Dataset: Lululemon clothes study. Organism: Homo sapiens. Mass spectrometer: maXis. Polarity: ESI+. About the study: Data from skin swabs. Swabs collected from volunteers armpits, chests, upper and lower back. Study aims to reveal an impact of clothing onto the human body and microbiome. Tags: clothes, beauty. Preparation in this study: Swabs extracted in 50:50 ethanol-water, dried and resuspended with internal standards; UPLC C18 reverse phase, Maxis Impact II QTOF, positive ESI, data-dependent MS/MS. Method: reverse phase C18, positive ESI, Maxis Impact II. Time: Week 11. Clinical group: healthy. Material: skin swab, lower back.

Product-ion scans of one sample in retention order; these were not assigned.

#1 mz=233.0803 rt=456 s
184.8836 | 50; 197.1130 | 75; 233.0780 | 999

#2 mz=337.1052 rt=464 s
136.1222 | 105; 237.0994 | 75; 264.8552 | 48; 320.9055 | 48; 337.1035 | 999

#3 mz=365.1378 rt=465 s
204.0840 | 185; 225.1085 | 193; 268.2035 | 84; 296.1514 | 193; 347.3113 | 185; 348.3376 | 193; 365.1366 | 999

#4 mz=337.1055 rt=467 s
109.0649 | 86; 115.0749 | 146; 271.1121 | 152; 275.1801 | 99; 321.1707 | 165; 337.1050 | 999

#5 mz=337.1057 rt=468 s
208.1358 | 136; 243.1419 | 120; 256.2569 | 104; 272.8719 | 136; 279.0715 | 104; 298.9037 | 115; 335.1704 | 98; 337.1036 | 999

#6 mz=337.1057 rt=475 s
335.1850 | 145; 337.1069 | 999

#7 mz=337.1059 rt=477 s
79.9834 | 111; 135.1252 | 88; 198.8554 | 92; 252.2370 | 65; 280.2539 | 38; 315.9346 | 88; 335.1851 | 69; 337.1033 | 999

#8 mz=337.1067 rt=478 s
133.1048 | 116; 151.0973 | 81; 156.1473 | 77; 167.8532 | 105; 226.1080 | 81; 243.9404 | 23; 307.8733 | 112; 319.2312 | 62; 319.3024 | 197; 321.3054 | 66; 333.2806 | 50; 335.1300 | 35; 337.1046 | 999

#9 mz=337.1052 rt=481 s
135.1322 | 111; 160.9114 | 55; 182.1476 | 60; 195.1741 | 111; 224.8762 | 102; 321.2023 | 83; 337.1055 | 999

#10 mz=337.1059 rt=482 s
145.0855 | 165; 326.8632 | 114; 337.1075 | 999

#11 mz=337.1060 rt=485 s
87.0486 | 90; 275.9069 | 55; 296.3203 | 55; 296.9411 | 74; 308.9159 | 106; 319.2032 | 90; 337.1065 | 999

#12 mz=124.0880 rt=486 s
94.0647 | 80; 124.0864 | 999

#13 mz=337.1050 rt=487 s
80.9461 | 82; 123.0063 | 113; 178.0876 | 88; 230.8701 | 124; 232.8624 | 149; 290.2052 | 93; 291.8631 | 77; 335.1847 | 118; 335.3342 | 57; 337.1053 | 999

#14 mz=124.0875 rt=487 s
84.0557 | 250; 124.0886 | 999

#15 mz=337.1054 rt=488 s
151.0709 | 70; 177.0241 | 116; 227.1431 | 129; 235.1694 | 104; 277.0864 | 41; 301.1259 | 112; 327.8362 | 100; 337.1062 | 999

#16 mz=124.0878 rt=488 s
122.9693 | 138; 123.0906 | 389; 124.0560 | 99; 124.0881 | 999; 124.1137 | 117

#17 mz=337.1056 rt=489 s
173.1508 | 130; 274.9823 | 124; 311.1399 | 108; 314.0659 | 92; 335.2031 | 178; 335.2093 | 113; 335.2244 | 216; 337.1035 | 999

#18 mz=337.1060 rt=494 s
122.0762 | 51; 165.0273 | 20; 177.2120 | 68; 203.0845 | 20; 335.1560 | 89; 335.1945 | 106; 335.2690 | 72; 337.1055 | 999

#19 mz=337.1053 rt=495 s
196.8329 | 22; 291.2037 | 119; 298.3091 | 93; 302.8103 | 89; 334.3141 | 134; 335.1874 | 119; 337.1054 | 999

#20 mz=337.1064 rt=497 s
239.1371 | 71; 299.1894 | 62; 325.1580 | 107; 335.1848 | 142; 337.1030 | 999

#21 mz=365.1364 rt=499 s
244.8471 | 152; 251.1317 | 168; 345.9573 | 112; 346.6614 | 80; 347.3032 | 192; 348.9269 | 120; 363.1776 | 168; 365.1360 | 999

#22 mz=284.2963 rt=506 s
97.0980 | 562; 149.1284 | 843; 171.9886 | 999; 176.8594 | 562; 179.8568 | 749; 192.8744 | 624; 203.8542 | 812; 215.8833 | 812; 238.8724 | 531; 243.1201 | 687; 243.8854 | 624; 244.8839 | 781; 261.9006 | 624; 267.1454 | 624; 268.1227 | 718; 269.1705 | 593; 279.9005 | 531; 281.8764 | 656

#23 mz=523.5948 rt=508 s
86.0554 | 60; 191.0615 | 220; 193.0846 | 280; 291.2172 | 290; 291.8360 | 130; 298.3013 | 240; 337.0980 | 240; 389.9746 | 60; 405.9081 | 160; 411.8235 | 260; 449.0577 | 230; 482.9452 | 200; 520.3340 | 100; 523.5992 | 999

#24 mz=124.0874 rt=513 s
123.0904 | 273; 124.0351 | 94; 124.0859 | 999

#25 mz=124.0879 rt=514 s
123.0881 | 317; 124.0370 | 159; 124.0868 | 999; 124.1487 | 43

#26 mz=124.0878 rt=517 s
122.2894 | 36; 124.0862 | 999

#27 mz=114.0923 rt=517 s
113.1060 | 126; 114.0557 | 114; 114.0913 | 999; 114.1100 | 283; 114.1408 | 108

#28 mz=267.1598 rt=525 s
117.0849 | 642; 167.1058 | 785; 209.1279 | 964; 250.1629 | 607; 257.9011 | 678; 265.1503 | 999

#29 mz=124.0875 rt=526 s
123.0438 | 34; 123.0924 | 110; 124.0876 | 999; 124.1442 | 32

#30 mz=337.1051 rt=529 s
101.0803 | 68; 107.0709 | 64; 198.1844 | 41; 199.0320 | 31; 249.1120 | 51; 268.0930 | 47; 280.0701 | 37; 295.2169 | 37; 319.2773 | 99; 320.2317 | 41; 321.1625 | 35; 321.3195 | 27; 335.1873 | 54; 337.1041 | 999

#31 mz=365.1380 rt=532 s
98.9869 | 155; 179.1069 | 116; 190.9017 | 121; 195.2461 | 99; 196.1208 | 138; 227.1091 | 116; 336.2025 | 116; 351.2172 | 66; 363.2160 | 88; 365.1359 | 999

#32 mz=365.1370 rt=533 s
152.0811 | 49; 179.0862 | 58; 181.0718 | 52; 195.1217 | 64; 211.1379 | 80; 243.1053 | 89; 250.2174 | 67; 297.9137 | 104; 300.2315 | 55; 307.1480 | 70; 319.1896 | 64; 347.1437 | 46; 348.7968 | 49; 349.3475 | 92; 349.3847 | 107; 365.1352 | 999

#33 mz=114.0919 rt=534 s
113.1178 | 188; 114.0937 | 999; 114.1538 | 161

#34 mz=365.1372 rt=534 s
97.0648 | 83; 137.1352 | 160; 150.0957 | 177; 151.0928 | 144; 163.0737 | 188; 195.1215 | 110; 243.0993 | 204; 296.2966 | 138; 330.9840 | 88; 349.2690 | 99; 363.1791 | 88; 363.2550 | 182; 363.2967 | 44; 365.1364 | 999

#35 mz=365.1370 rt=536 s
115.1112 | 212; 173.1662 | 197; 184.8916 | 72; 227.1429 | 114; 248.0327 | 124; 277.1360 | 52; 307.2281 | 78; 331.3394 | 129; 333.2016 | 119; 349.1873 | 98; 349.2580 | 72; 349.3474 | 88; 357.8252 | 93; 363.2097 | 88; 365.1390 | 999

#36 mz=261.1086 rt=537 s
174.0036 | 186; 185.1141 | 248; 238.9874 | 195; 261.1122 | 999

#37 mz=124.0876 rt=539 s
117.8859 | 24; 124.0873 | 999

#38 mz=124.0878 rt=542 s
123.0566 | 83; 123.0899 | 60; 123.9647 | 78; 124.0201 | 74; 124.0379 | 88; 124.0871 | 999; 124.1177 | 69; 124.1555 | 53

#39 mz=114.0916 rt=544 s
114.0606 | 198; 114.0919 | 999; 114.1286 | 231

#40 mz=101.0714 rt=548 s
100.0839 | 227; 101.0713 | 999

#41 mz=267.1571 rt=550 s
165.0632 | 245; 197.1126 | 136; 210.1058 | 209; 222.0364 | 272; 244.2800 | 54; 249.2006 | 91; 251.1914 | 254; 252.0727 | 64; 265.1573 | 200; 267.1548 | 999

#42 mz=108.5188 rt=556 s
85.2315 | 999; 108.5160 | 918

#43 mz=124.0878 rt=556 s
123.0929 | 124; 123.8583 | 50; 123.9669 | 68; 124.0362 | 130; 124.0547 | 32; 124.0869 | 999; 124.1207 | 60

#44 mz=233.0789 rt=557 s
190.9021 | 252; 192.1534 | 171; 233.0798 | 999

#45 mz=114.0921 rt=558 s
114.0905 | 999

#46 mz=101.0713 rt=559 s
83.4191 | 202; 101.0704 | 999

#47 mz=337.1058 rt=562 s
101.0605 | 26; 170.1447 | 24; 233.8485 | 36; 247.3116 | 32; 267.1978 | 46; 281.1383 | 33; 317.1750 | 42; 320.1683 | 22; 335.1124 | 35; 335.1489 | 24; 335.1880 | 26; 335.2372 | 57; 335.3057 | 29; 337.1051 | 999

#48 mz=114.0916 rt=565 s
96.0433 | 226; 114.0926 | 999

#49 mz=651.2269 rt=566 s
93.0709 | 153; 117.0895 | 153; 124.0734 | 153; 181.0957 | 190; 233.1790 | 141; 243.2850 | 172; 246.1479 | 110; 292.2925 | 159; 305.2066 | 178; 337.0510 | 135; 337.1047 | 999; 338.0847 | 147; 338.1103 | 380; 339.1079 | 184; 360.2436 | 184; 365.0942 | 165; 407.2942 | 129; 648.4695 | 147

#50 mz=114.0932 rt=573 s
86.0608 | 291; 114.0910 | 999

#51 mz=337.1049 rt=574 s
109.0456 | 13; 125.0242 | 69; 132.9851 | 41; 151.1142 | 47; 268.1513 | 71; 288.0544 | 52; 296.2027 | 47; 319.2412 | 30; 335.1754 | 54; 337.1033 | 999

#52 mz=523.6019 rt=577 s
117.1041 | 848; 157.9489 | 182; 165.0268 | 636; 188.8844 | 726; 189.9122 | 606; 190.9152 | 999; 191.0391 | 726; 191.9099 | 817; 247.1384 | 726; 257.0410 | 726; 269.2416 | 545; 298.3625 | 757; 339.1186 | 575; 366.1400 | 545; 372.9965 | 969; 457.3576 | 545; 518.7260 | 333; 520.4965 | 363

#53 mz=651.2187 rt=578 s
81.0284 | 262; 101.0921 | 158; 115.1107 | 172; 215.1635 | 152; 233.1447 | 158; 261.1183 | 241; 321.2441 | 186; 330.9934 | 193; 337.1048 | 999; 338.1072 | 338; 353.1862 | 152; 408.7690 | 200; 602.4064 | 200; 622.4343 | 158; 637.5142 | 186; 647.3721 | 145; 648.4474 | 303; 648.7764 | 158

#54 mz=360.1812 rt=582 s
90.9749 | 207; 127.0745 | 258; 138.0995 | 170; 163.0771 | 999; 164.0768 | 145; 190.8998 | 163; 208.9117 | 132; 233.0792 | 132; 318.7719 | 170; 320.8196 | 126; 326.9949 | 101; 331.1711 | 107; 357.0066 | 50; 358.2267 | 126

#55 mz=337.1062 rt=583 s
101.0575 | 73; 191.9044 | 28; 208.9059 | 37; 209.0758 | 32; 279.1607 | 36; 319.1844 | 52; 335.1769 | 37; 335.2197 | 99; 337.1049 | 999

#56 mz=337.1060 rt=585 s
109.1040 | 72; 159.0822 | 36; 231.9574 | 10; 267.1285 | 40; 277.1381 | 53; 300.9724 | 45; 319.2770 | 52; 335.1846 | 90; 335.2207 | 55; 335.2754 | 41; 335.3665 | 28; 337.1040 | 999

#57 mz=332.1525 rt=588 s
149.0588 | 999; 162.9053 | 225; 186.2010 | 35; 217.0461 | 104; 248.9829 | 69; 251.1590 | 139; 273.0951 | 92; 288.0377 | 196; 302.0652 | 127; 314.0042 | 64; 330.2043 | 92; 330.2369 | 87

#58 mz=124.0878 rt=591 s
122.9201 | 11; 123.0919 | 154; 123.8957 | 34; 123.9610 | 46; 124.0344 | 60; 124.0866 | 999; 124.1105 | 35

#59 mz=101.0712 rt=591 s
101.0541 | 161; 101.0712 | 999

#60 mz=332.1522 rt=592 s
107.9691 | 145; 119.0779 | 171; 149.0597 | 999; 209.1133 | 222; 256.0971 | 188; 265.1047 | 222; 285.8148 | 205; 297.1978 | 324; 316.9932 | 162; 330.1501 | 248

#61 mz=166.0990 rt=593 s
124.0726 | 217; 124.0817 | 170; 148.0455 | 163; 149.0820 | 143; 166.0992 | 999

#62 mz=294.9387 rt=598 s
90.9777 | 328; 90.9940 | 153; 158.9613 | 169; 159.0773 | 153; 161.1537 | 93; 162.1006 | 82; 226.8811 | 158; 226.9513 | 999; 227.9231 | 158; 228.9495 | 104; 252.1227 | 142; 252.2333 | 136

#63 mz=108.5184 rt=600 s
87.0044 | 433; 89.0554 | 241; 89.9491 | 291; 92.9458 | 258; 97.0253 | 633; 98.0138 | 999; 98.9532 | 241; 100.0132 | 533; 102.9468 | 191

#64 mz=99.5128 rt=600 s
83.9403 | 319; 87.9967 | 574; 88.0173 | 446; 92.9458 | 872; 97.0066 | 765; 97.0335 | 999; 97.9435 | 531; 98.0097 | 850
